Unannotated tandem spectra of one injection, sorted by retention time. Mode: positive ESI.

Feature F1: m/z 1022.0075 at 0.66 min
strong (> 25 %): 943.972 943.996
weak (≤ 25 %): 164.946 511.672 632.691 642.561 778.409 901.964 944.990 946.005

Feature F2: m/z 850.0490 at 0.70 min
strong (> 25 %): 675.996 807.999
weak (≤ 25 %): 135.005 185.945 365.928 388.976 455.693 677.000 807.892 808.997

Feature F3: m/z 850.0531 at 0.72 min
strong (> 25 %): 175.978 246.913 338.996 357.235 458.748 624.084 675.998 807.996 809.016 810.978

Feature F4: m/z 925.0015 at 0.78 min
strong (> 25 %): 922.008 923.011
weak (≤ 25 %): 321.919 454.946 545.959 565.970 677.975 678.952 789.990 790.970

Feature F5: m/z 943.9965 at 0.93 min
strong (> 25 %): 418.830 450.363 477.549 482.498 483.360 531.778 576.800 620.866 764.880 921.990

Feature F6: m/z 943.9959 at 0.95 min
strong (> 25 %): 288.892 346.002 943.992
weak (≤ 25 %): 498.486 619.726 658.940 726.979 785.533 902.490 921.978

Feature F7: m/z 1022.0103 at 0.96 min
strong (> 25 %): 498.486 943.992
weak (≤ 25 %): 172.058 801.275 806.393 843.595 921.997 936.327 945.007 945.962

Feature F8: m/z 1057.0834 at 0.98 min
strong (> 25 %): 136.072 194.812 532.973 944.000 944.996
weak (≤ 25 %): 58.913 385.240 554.998 824.324 842.752

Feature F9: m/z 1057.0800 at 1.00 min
strong (> 25 %): 91.057 136.070 319.941 943.986 944.995
weak (≤ 25 %): 466.183 633.727 675.996 715.726 758.492

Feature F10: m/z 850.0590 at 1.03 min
strong (> 25 %): 164.900 537.956 638.763 650.755 675.992 808.001 808.984
weak (≤ 25 %): 320.921 501.953 809.975

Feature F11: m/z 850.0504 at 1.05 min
strong (> 25 %): 808.000
weak (≤ 25 %): 121.129 319.941 356.904 508.902 513.958 523.992 626.732 693.962 809.011

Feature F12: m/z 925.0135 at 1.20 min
strong (> 25 %): 922.010 923.018
weak (≤ 25 %): 250.917 453.950 565.968 657.971 677.979 678.978 789.987 791.004

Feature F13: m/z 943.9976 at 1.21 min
strong (> 25 %): 108.131 133.978 223.916 442.474 507.489 509.994 657.951 733.664 832.550 847.560

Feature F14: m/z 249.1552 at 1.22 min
strong (> 25 %): 136.068 221.077
weak (≤ 25 %): 61.612

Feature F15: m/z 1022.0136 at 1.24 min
strong (> 25 %): 100.998 134.994 161.018 943.992 945.026
weak (≤ 25 %): 414.771 749.741 923.006 945.980 950.215

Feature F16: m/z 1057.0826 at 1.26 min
strong (> 25 %): 136.073 943.935 943.986 944.992
weak (≤ 25 %): 85.058 132.904 810.961 874.765 944.104 995.963

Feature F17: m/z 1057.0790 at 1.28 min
strong (> 25 %): 136.075 137.078 505.361 943.986
weak (≤ 25 %): 107.961 246.913 277.760 857.240 897.945 1039.236

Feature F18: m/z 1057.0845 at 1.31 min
strong (> 25 %): 136.074 137.076 943.991 945.008
weak (≤ 25 %): 511.199 847.820 852.608 868.190 883.534 949.730

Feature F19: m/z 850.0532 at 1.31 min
strong (> 25 %): 676.969 808.008 809.008
weak (≤ 25 %): 379.030 523.954 538.034 635.969 670.676 724.073 808.112

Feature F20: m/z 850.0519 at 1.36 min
strong (> 25 %): 96.085 221.945 590.282 648.199 666.533 675.976 693.974 808.009 808.954 809.014

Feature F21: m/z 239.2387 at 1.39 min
strong (> 25 %): 68.928 134.977 138.921 141.012 142.906 148.978 152.064 152.958 167.994

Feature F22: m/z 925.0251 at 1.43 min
strong (> 25 %): 922.010 923.013
weak (≤ 25 %): 453.951 565.964 677.970 789.991 790.984

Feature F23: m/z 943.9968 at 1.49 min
strong (> 25 %): 943.991
weak (≤ 25 %): 187.054 395.475 451.999 459.375 507.493 655.664 768.379 774.587 779.614

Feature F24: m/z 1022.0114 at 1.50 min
strong (> 25 %): 175.026 439.377 549.652 553.972 716.674 769.599 813.706 943.990 944.982 945.992

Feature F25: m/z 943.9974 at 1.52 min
strong (> 25 %): 548.886 943.984
weak (≤ 25 %): 342.991 430.875 451.487 451.991 518.855 570.855 730.863 939.514

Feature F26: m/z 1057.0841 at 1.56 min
strong (> 25 %): 136.072 943.981
weak (≤ 25 %): 154.083 640.268 655.970 833.239 877.428 897.272 926.511 944.995

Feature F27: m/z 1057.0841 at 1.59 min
strong (> 25 %): 136.074 944.011 944.999
weak (≤ 25 %): 137.076 353.277 525.500 545.126 729.756 861.529 937.905

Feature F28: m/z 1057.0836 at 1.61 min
strong (> 25 %): 114.108 136.072 943.995 945.013
weak (≤ 25 %): 136.006 137.081 494.737 763.240 886.998 945.937

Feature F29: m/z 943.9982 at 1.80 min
strong (> 25 %): 943.996
weak (≤ 25 %): 120.980 442.486 496.714 498.494 637.932 677.999 765.925 901.977 903.018

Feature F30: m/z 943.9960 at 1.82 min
strong (> 25 %): 404.491 495.871 944.006
weak (≤ 25 %): 156.947 378.468 454.826 505.003 707.253 789.984 793.081

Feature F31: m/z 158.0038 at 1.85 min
strong (> 25 %): 142.982 143.986
weak (≤ 25 %): 109.012

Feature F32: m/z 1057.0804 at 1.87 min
strong (> 25 %): 136.074 943.993 945.013 1021.939
weak (≤ 25 %): 135.003 137.078 497.366 944.961 945.996 976.953

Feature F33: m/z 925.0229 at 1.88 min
strong (> 25 %): 922.008 923.013
weak (≤ 25 %): 433.940 545.941 565.955 677.973 789.989

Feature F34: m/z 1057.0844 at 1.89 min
strong (> 25 %): 136.073 608.780 693.096 704.165 789.962 826.387 943.986 944.997
weak (≤ 25 %): 140.072 853.683

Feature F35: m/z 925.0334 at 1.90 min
strong (> 25 %): 922.011 923.017
weak (≤ 25 %): 349.989 451.963 565.955 677.969 789.984 789.991 790.994 923.103

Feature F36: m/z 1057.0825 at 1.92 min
strong (> 25 %): 136.072 943.980 944.999
weak (≤ 25 %): 114.099 137.076 139.043 478.828 501.882 620.712 636.707

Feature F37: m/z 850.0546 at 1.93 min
strong (> 25 %): 442.713 452.931 471.950 510.682 563.956 583.968 638.737 675.993 808.002 808.977

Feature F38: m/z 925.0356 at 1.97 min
strong (> 25 %): 922.009 923.017
weak (≤ 25 %): 175.981 453.945 545.939 565.967 677.976 678.972 789.986 791.000

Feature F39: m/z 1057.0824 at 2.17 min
strong (> 25 %): 136.072 943.989
weak (≤ 25 %): 136.094 307.169 425.159 532.196 880.407 899.639 944.993 968.573

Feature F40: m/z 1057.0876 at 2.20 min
strong (> 25 %): 114.103 126.027 136.074 210.073 622.771 675.855 687.767 934.049 943.269 943.986

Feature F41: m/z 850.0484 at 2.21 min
strong (> 25 %): 183.953 299.922 391.968 655.995 808.000 809.014 810.011
weak (≤ 25 %): 248.928 359.125 431.945

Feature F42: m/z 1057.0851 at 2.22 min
strong (> 25 %): 136.071 943.984
weak (≤ 25 %): 101.070 115.090 606.136 617.038 653.881 939.691 945.010 1047.948

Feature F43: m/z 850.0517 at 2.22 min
strong (> 25 %): 808.001
weak (≤ 25 %): 172.027 563.952 564.846 575.687 675.965 706.184 808.063 808.118 808.975

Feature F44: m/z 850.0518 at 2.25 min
strong (> 25 %): 431.970 543.954 764.808 807.999
weak (≤ 25 %): 299.936 635.984 680.064 695.982 802.763 810.802

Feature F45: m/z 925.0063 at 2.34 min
strong (> 25 %): 922.011 923.012
weak (≤ 25 %): 250.911 258.965 565.967 677.976 678.972 789.981 791.013 925.017

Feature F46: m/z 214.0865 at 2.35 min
strong (> 25 %): 57.042 104.959 118.922 120.951 126.043 136.076 156.977 173.046 182.106

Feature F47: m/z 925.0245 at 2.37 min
strong (> 25 %): 922.010
weak (≤ 25 %): 229.920 236.961 247.929 565.965 677.970 789.985 790.984 923.012

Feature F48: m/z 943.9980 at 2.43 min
strong (> 25 %): 943.996
weak (≤ 25 %): 187.057 330.656 500.456 511.123 653.185 729.019 787.677 794.344 930.835

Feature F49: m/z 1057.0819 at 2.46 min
strong (> 25 %): 136.072 943.996
weak (≤ 25 %): 137.076 465.092 675.582 698.678 708.455 856.985 944.963 945.015

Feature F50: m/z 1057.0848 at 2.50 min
strong (> 25 %): 136.072 943.982 944.994 1054.356
weak (≤ 25 %): 107.967 163.057 490.016 581.600 946.044 993.546

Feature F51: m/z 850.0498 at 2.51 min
strong (> 25 %): 808.005
weak (≤ 25 %): 348.992 359.948 379.960 421.960 563.966 583.964 676.001 676.998 809.008

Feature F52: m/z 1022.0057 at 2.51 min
strong (> 25 %): 210.881 429.129 486.884 630.884 823.015 827.658 847.698 871.630 943.930 943.987

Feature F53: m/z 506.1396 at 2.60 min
strong (> 25 %): 98.980 170.991 182.035 182.996 209.050 212.034 233.049 254.061 344.098 381.071

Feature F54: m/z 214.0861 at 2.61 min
strong (> 25 %): 115.522 136.070
weak (≤ 25 %): 132.073

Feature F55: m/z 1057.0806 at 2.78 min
strong (> 25 %): 136.074 154.083 905.595 943.988
weak (≤ 25 %): 132.992 137.077 310.860 646.198 731.660 944.986

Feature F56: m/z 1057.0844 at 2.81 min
strong (> 25 %): 70.923 136.070 943.985 945.007 946.008
weak (≤ 25 %): 138.089 207.092 543.950 580.189 944.064

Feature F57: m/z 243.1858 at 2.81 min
strong (> 25 %): 102.090 145.050 202.104 203.119 205.086
weak (≤ 25 %): 72.024 99.044 104.999 141.113 195.151

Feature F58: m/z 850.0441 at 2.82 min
strong (> 25 %): 676.001 807.993 808.013
weak (≤ 25 %): 177.977 245.941 340.941 619.409 635.965 807.885 815.802

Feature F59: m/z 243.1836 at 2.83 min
strong (> 25 %): 102.090 128.108 144.068 145.047 202.108
weak (≤ 25 %): 105.069 121.104 144.979 146.049 203.110

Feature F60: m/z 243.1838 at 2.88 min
strong (> 25 %): 102.091 123.117
weak (≤ 25 %): 54.076 91.057 95.093 96.089 103.092 104.104 124.115 128.106

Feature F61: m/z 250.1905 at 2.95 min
strong (> 25 %): 102.091 116.108 123.117
weak (≤ 25 %): 95.970 142.129 169.919 184.088 202.107 234.954 237.040

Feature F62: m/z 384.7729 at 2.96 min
strong (> 25 %): 98.060 102.092 103.095 123.113 128.109 166.152 202.107 295.194 299.850 302.188

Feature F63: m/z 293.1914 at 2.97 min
strong (> 25 %): 102.093 103.097 123.117 145.049 202.107
weak (≤ 25 %): 82.013 101.028 113.874 132.914 193.139

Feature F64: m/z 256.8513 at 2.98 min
strong (> 25 %): 102.093 123.115 145.051
weak (≤ 25 %): 48.029 99.044 101.044 146.051 184.100 192.952 202.108

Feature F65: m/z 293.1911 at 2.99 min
strong (> 25 %): 102.091 107.045 107.078 123.115 145.051 202.107
weak (≤ 25 %): 82.964 95.085 155.820 184.129

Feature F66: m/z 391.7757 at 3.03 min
strong (> 25 %): 102.090 115.037 116.109 123.115 145.046 202.113 272.127 300.126
weak (≤ 25 %): 151.030 308.227

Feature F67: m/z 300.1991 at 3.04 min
strong (> 25 %): 116.105 123.119 143.092 145.046 159.066 202.108 216.121
weak (≤ 25 %): 102.092 227.137 245.152

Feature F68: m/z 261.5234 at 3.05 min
strong (> 25 %): 93.081 101.027 102.092 116.106 123.117 129.112 145.046 180.102 193.135 202.104

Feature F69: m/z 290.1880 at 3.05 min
strong (> 25 %): 102.092 123.118 145.050 183.109 202.104
weak (≤ 25 %): 84.908 101.022 102.013 236.952 246.135

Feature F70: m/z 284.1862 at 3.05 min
strong (> 25 %): 84.092 93.108 101.022 123.116 124.120 143.095 145.049 145.077 188.052 202.107

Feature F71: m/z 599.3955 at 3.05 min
strong (> 25 %): 102.096 179.006 185.169 202.105 216.121 242.143 284.194 285.188 298.205 485.292

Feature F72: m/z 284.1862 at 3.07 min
strong (> 25 %): 99.043 102.091 123.117 145.047 202.107 203.111
weak (≤ 25 %): 93.055 143.089 168.051 179.004

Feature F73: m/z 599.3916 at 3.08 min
strong (> 25 %): 116.107 126.052 133.049 145.052 202.106 216.125 314.800 485.272 567.356 599.387

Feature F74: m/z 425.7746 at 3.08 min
strong (> 25 %): 123.118 143.095 145.052 184.134 202.107 204.913 285.182 324.211
weak (≤ 25 %): 156.099 297.686

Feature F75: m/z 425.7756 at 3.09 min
strong (> 25 %): 123.115 145.051 202.107 285.189
weak (≤ 25 %): 184.131 203.111 243.144 298.195 367.266 425.776

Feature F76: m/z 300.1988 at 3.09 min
strong (> 25 %): 99.044 102.091 103.096 123.117 124.121 145.050 159.063 202.109
weak (≤ 25 %): 115.050 216.122

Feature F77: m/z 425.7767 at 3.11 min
strong (> 25 %): 123.115 124.115 145.048 202.107 203.107 228.126 285.184 324.213 325.716
weak (≤ 25 %): 171.070

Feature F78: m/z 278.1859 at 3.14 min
strong (> 25 %): 83.979 99.047 123.111 138.033 140.143 145.048 176.811 183.877 191.072 202.107

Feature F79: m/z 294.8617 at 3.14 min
strong (> 25 %): 102.090 103.095 115.038 123.115 126.058 145.049 159.067 162.078 202.108
weak (≤ 25 %): 143.096

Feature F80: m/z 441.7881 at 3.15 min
strong (> 25 %): 102.091 107.982 202.105 275.304 277.866 284.187 285.175 298.198 328.214 403.195

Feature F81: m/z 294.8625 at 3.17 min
strong (> 25 %): 87.043 100.049 102.091 123.119 145.046 159.064 202.106 245.149
weak (≤ 25 %): 156.103 184.093

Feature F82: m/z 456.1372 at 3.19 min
strong (> 25 %): 170.935 172.923 195.088 216.115 248.012 277.041 279.038 287.039 289.036
weak (≤ 25 %): 276.018

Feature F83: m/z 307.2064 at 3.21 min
strong (> 25 %): 99.044 102.089 116.107 123.117 145.050 159.065 202.106 216.121
weak (≤ 25 %): 115.056 126.053

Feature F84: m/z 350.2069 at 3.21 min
strong (> 25 %): 123.116 143.094 145.050 202.108 216.122
weak (≤ 25 %): 99.043 102.089 115.067 193.143 245.154

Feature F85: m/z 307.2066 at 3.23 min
strong (> 25 %): 72.090 117.080 123.120 145.051 159.066 202.106 203.119
weak (≤ 25 %): 78.912 102.087 116.102

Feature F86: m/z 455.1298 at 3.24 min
strong (> 25 %): 195.090 275.017 277.036 287.033
weak (≤ 25 %): 181.210 196.093 277.080 279.033 289.031 397.747

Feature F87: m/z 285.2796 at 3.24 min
strong (> 25 %): 91.049 92.049 95.081 102.090 145.051 156.101 168.090 189.082 203.107 212.100

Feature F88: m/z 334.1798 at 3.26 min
strong (> 25 %): 120.061 122.057 123.117 143.092 145.049 146.050 154.984 191.058 202.099 202.122

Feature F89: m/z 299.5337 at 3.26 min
strong (> 25 %): 102.088 110.098 116.104 122.055 123.112 123.133 128.107 145.048 198.183 202.109

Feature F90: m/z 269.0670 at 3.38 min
strong (> 25 %): 114.036 141.046 168.057 185.080 185.122 195.062 196.057 213.079 223.059 241.073

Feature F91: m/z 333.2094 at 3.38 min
strong (> 25 %): 143.093 145.049 159.069 202.106 216.123 228.117
weak (≤ 25 %): 141.050 147.130 184.102 285.183

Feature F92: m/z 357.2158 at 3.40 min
strong (> 25 %): 102.093 115.039 123.115 135.091 143.093 145.052 202.105 216.122 245.145 324.213

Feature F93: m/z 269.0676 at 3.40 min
strong (> 25 %): 130.123 141.047 144.043 145.047 185.085 188.066 195.067
weak (≤ 25 %): 164.014 168.053 178.036

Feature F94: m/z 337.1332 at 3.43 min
strong (> 25 %): 112.076 113.056 130.085 277.085 287.062 289.049 306.050 315.062 318.049 321.077

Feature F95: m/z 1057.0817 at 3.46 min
strong (> 25 %): 136.075 943.991
weak (≤ 25 %): 534.928 611.918 673.944 683.755 795.349 826.343 944.952 945.005

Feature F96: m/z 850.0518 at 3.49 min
strong (> 25 %): 173.990 217.820 359.937 411.947 535.954 563.960 563.987 583.964 807.998 808.981

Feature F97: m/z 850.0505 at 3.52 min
strong (> 25 %): 338.952 462.871 627.215 675.977 807.990
weak (≤ 25 %): 314.973 554.867 620.703 773.414 809.986

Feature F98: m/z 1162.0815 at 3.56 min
strong (> 25 %): 181.049 241.069 943.987
weak (≤ 25 %): 241.167 299.202 650.558 705.450 845.806 904.243 937.131

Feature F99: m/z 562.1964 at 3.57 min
strong (> 25 %): 200.859 305.080 320.075 321.075 333.073 346.051 361.074 362.080 364.137 379.079

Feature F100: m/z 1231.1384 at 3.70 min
strong (> 25 %): 310.125
weak (≤ 25 %): 96.081 133.983 185.034 232.994 262.243 310.212 311.126 741.155 865.676

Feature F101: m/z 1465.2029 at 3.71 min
strong (> 25 %): 130.095 170.082 321.072 333.072 357.833 361.068 379.078 380.093 397.088 398.092

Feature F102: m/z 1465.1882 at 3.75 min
strong (> 25 %): 321.074 361.069 379.079 397.093
weak (≤ 25 %): 113.060 130.086 322.077 362.072 380.083 398.089

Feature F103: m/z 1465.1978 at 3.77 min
strong (> 25 %): 130.086 321.076 322.076 361.069 379.080 380.085 397.088
weak (≤ 25 %): 148.097 362.072 398.091

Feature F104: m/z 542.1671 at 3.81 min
strong (> 25 %): 130.087 148.095 306.050 321.074 377.064
weak (≤ 25 %): 320.066 322.085 349.067 361.065 378.062

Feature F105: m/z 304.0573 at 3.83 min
strong (> 25 %): 216.950
weak (≤ 25 %): 47.988 90.047 104.058 117.018 117.071 118.079 145.046 217.950 244.983

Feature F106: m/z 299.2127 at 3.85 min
strong (> 25 %): 168.078 170.099 179.835 198.128 212.141 214.149 226.160 241.038 251.141 254.192

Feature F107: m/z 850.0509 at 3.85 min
strong (> 25 %): 135.005 231.097 241.062 307.243 432.405 508.983 510.178 543.969 572.097 808.006

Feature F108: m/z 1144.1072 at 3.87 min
strong (> 25 %): 223.094 224.095
weak (≤ 25 %): 221.152 224.118 590.451 937.356 943.927 943.994 1014.618 1018.921

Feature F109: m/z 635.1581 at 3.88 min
strong (> 25 %): 163.090 250.019 252.034 270.044 317.057 346.065 349.043 350.043 351.042 352.036

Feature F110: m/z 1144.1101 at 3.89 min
strong (> 25 %): 223.095 224.091
weak (≤ 25 %): 120.989 159.959 165.010 225.147 294.170 603.762 802.758 944.010

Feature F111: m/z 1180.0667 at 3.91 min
strong (> 25 %): 259.058
weak (≤ 25 %): 102.984 223.092 253.065 253.100 259.125 261.062 790.584 943.955 943.995

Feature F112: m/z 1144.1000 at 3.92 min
strong (> 25 %): 130.018 207.950 221.110 223.093 366.103 467.301 576.801 670.723 842.815 943.968

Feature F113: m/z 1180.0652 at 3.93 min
strong (> 25 %): 259.058
weak (≤ 25 %): 259.867 262.115 611.819 636.994 692.772 826.205 840.448 896.741 943.990

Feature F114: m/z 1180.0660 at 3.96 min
strong (> 25 %): 259.056 259.131 260.055 573.121 943.992
weak (≤ 25 %): 174.038 212.080 250.236 257.990 978.323

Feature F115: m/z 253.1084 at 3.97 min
strong (> 25 %): 118.051 125.106 126.010 128.026 153.022 170.043 178.014
weak (≤ 25 %): 70.023 88.004 131.087

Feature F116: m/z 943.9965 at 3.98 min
strong (> 25 %): 154.981 278.162 296.876 323.150 337.301 527.912 596.186 881.064 941.487 943.994

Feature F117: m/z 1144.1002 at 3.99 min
strong (> 25 %): 223.093
weak (≤ 25 %): 224.093 225.151 400.001 591.806 735.693 744.867 864.161 943.988 945.964

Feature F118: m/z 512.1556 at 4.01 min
strong (> 25 %): 129.069 130.095 159.051 231.100 321.082 322.095 350.034 351.040 352.052 365.067

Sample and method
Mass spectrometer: maXis
Preparation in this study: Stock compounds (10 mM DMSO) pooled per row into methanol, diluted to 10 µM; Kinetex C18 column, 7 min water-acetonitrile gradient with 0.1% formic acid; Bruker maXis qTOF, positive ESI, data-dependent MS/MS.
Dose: 10 µM
Extract: methanol
Run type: standard
Data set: NIH Pharmacologically Active Library
